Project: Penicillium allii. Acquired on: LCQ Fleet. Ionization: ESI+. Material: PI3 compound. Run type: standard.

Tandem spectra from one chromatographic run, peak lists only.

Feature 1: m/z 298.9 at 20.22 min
"mass","Int."
"299.1","100"
"285.3","1"
"283.2","3"
"281.1","31"

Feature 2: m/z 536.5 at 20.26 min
"mass","Int."
"519.2","100"
"503.2","74"
"415.3","4"
"359.0","2"
"299.0","95"
"297.1","2"
"283.1","2"
"281.2","18"
"239.1","1"

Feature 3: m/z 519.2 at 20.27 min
"mass","Int."
"503.2","64"
"415.3","7"
"358.9","3"
"298.9","100"
"297.3","2"
"283.0","1"
"281.1","15"
"238.9","3"
"221.1","1"

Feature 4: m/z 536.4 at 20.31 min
"mass","Int."
"519.3","100"
"503.2","73"
"415.3","4"
"359.2","1"
"299.0","90"
"298.4","8"
"297.2","2"
"283.1","2"
"281.2","17"
"239.0","2"

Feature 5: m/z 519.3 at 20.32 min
"mass","Int."
"503.2","63"
"415.3","6"
"359.0","4"
"298.9","100"
"297.2","1"
"283.0","3"
"281.2","17"
"239.0","3"
"221.2","1"

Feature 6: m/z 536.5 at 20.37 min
"mass","Int."
"519.2","100"
"503.3","71"
"415.3","3"
"358.8","1"
"299.0","99"
"297.0","2"
"281.2","16"
"239.0","1"

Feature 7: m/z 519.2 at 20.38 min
"mass","Int."
"503.3","68"
"415.3","8"
"359.0","2"
"298.9","100"
"297.3","1"
"283.1","4"
"281.1","14"
"239.0","2"
"225.2","1"
"221.2","1"

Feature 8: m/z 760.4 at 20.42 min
"mass","Int."
"445.3","19"
"429.3","30"
"371.2","86"
"359.0","16"
"355.2","100"
"325.1","5"
"298.9","6"
"285.1","31"
"269.1","25"
"267.0","6"

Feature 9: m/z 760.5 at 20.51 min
"mass","Int."
"445.3","15"
"429.2","26"
"371.2","90"
"358.9","15"
"355.2","100"
"325.1","4"
"299.0","6"
"285.0","28"
"269.1","26"
"267.2","5"

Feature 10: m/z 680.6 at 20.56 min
"mass","Int."
"681.0","6"
"663.8","100"
"662.7","18"
"634.0","5"
"624.8","9"
"544.9","4"
"524.0","4"
"436.8","5"
"405.6","5"
"404.6","5"

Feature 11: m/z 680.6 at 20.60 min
"mass","Int."
"664.0","42"
"663.1","100"
"662.1","50"
"624.5","22"
"506.6","71"
"505.5","58"
"492.6","25"
"491.6","23"
"424.4","50"
"423.4","66"

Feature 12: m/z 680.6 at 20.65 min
"mass","Int."
"663.8","100"
"663.2","53"
"543.7","29"
"506.7","29"
"505.7","10"
"492.8","22"
"492.0","18"
"467.4","10"
"424.5","25"
"423.5","15"
